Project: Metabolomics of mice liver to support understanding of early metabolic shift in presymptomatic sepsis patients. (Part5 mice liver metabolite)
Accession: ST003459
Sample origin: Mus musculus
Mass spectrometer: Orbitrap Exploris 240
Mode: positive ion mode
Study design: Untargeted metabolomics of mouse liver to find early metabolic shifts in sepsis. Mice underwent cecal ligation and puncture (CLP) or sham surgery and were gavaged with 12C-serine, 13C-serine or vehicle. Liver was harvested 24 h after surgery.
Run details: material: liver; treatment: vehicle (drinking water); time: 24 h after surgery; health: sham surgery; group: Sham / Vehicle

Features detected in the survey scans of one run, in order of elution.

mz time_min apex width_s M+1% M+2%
445.120 12.88 1.0e5 5 - -
494.173 12.88 9.0e4 4 - -
619.528 12.88 7.6e4 59 - -
249.206 12.91 8.2e4 40 - -
452.394 12.92 3.8e5 13 27 -
304.261 12.92 2.9e5 6 - -
672.525 12.93 1.0e5 7 - -
408.368 12.94 1.4e5 14 - -
564.359 12.95 8.6e4 38 - -
241.216 12.95 8.2e4 5 - -
137.096 12.95 8.1e4 106 - -
193.143 12.99 8.9e4 72 - -
279.232 12.99 8.1e4 18 - -
153.127 12.99 8.1e4 16 - -
431.209 13.00 1.0e5 5 - -
397.272 13.00 8.7e4 16 - -
103.050 13.00 7.6e4 44 - -
239.237 13.01 5.7e5 6 18 -
362.327 13.01 5.7e5 7 25 -
374.307 13.01 4.8e5 6 20 -
379.262 13.01 2.5e5 7 - -
357.280 13.01 2.0e5 6 - -
628.500 13.01 1.8e5 6 - -
393.278 13.01 1.6e5 7 - -
373.311 13.01 1.3e5 6 - -
257.247 13.01 1.1e5 10 - -
409.253 13.01 8.8e4 5 - -
512.416 13.01 7.9e4 19 - -
388.323 13.02 2.2e5 6 - -
85.101 13.02 8.5e4 12 - -
225.185 13.02 7.6e4 11 - -
97.101 13.03 8.2e4 25 - -
804.492 13.04 1.5e5 5 - -
665.460 13.04 9.2e4 100 - -
518.812 13.04 7.8e4 66 - -
270.279 13.05 1.5e5 9 - -
394.352 13.05 7.9e4 37 - -
521.829 13.05 7.8e4 20 - -
716.552 13.06 7.6e4 7 - -
111.080 13.07 7.8e4 78 - -
369.384 13.10 9.1e4 15 - -
541.450 13.10 8.1e4 5 - -
672.525 13.12 1.1e5 9 - -
470.812 13.12 7.9e4 11 - -
565.855 13.13 8.3e4 13 - -
429.369 13.13 7.9e4 4 - -
600.698 13.13 7.9e4 16 - -
296.899 13.15 9.0e4 43 - -
628.499 13.18 2.0e5 9 38 -
617.385 13.19 7.6e4 7 - -
452.395 13.20 2.1e5 7 - -
337.272 13.22 7.8e4 32 - -
584.473 13.25 2.5e5 10 44 -
408.368 13.26 1.0e5 8 - -
483.816 13.33 9.7e4 11 - -
701.409 13.33 8.6e4 24 - -
113.096 13.33 7.6e4 40 - -
540.447 13.34 2.6e5 11 31 -
87.077 13.34 2.5e5 51 - -
570.458 13.34 8.1e4 71 - -
258.214 13.34 8.1e4 133 - -
496.421 13.35 2.8e5 11 29 -
332.860 13.35 9.3e4 177 - -
346.274 13.38 1.2e5 5 - -
573.358 13.38 7.7e4 8 - -
452.395 13.41 2.3e5 11 - -
477.301 13.41 1.0e5 61 - -
551.345 13.41 9.6e4 20 - -
143.070 13.41 9.1e4 43 - -
87.082 13.42 4.9e5 3 - -
612.468 13.44 8.9e4 12 - -
619.527 13.45 8.9e4 74 - -
87.084 13.46 2.0e5 12 - -
408.368 13.46 1.2e5 13 - -
760.463 13.47 1.0e5 33 - -
568.442 13.50 1.2e5 13 - -
427.392 13.55 1.7e5 6 - -
557.348 13.56 1.0e5 123 - -
535.335 13.56 9.1e4 26 - -
303.289 13.57 1.4e5 11 - -
524.416 13.58 1.2e5 14 - -
369.384 13.58 7.9e4 46 - -
471.795 13.59 9.2e5 3 - -
470.812 13.59 6.2e5 4 - -
294.920 13.59 5.3e5 3 - -
702.214 13.59 1.1e5 14 - -
131.070 13.61 1.0e5 97 - -
272.258 13.62 7.7e4 28 - -
513.322 13.63 8.8e4 51 - -
469.295 13.64 8.6e4 32 - -
471.795 13.66 8.3e5 3 - -
470.812 13.66 6.4e5 3 - -
483.816 13.66 5.4e5 3 - -
294.920 13.66 4.7e5 3 - -
507.793 13.66 2.5e5 3 - -
521.773 13.66 2.4e5 3 - -
481.817 13.66 1.3e5 17 - -
502.839 13.66 1.3e5 4 - -
469.799 13.66 1.2e5 7 - -
181.987 13.66 7.9e4 23 - -
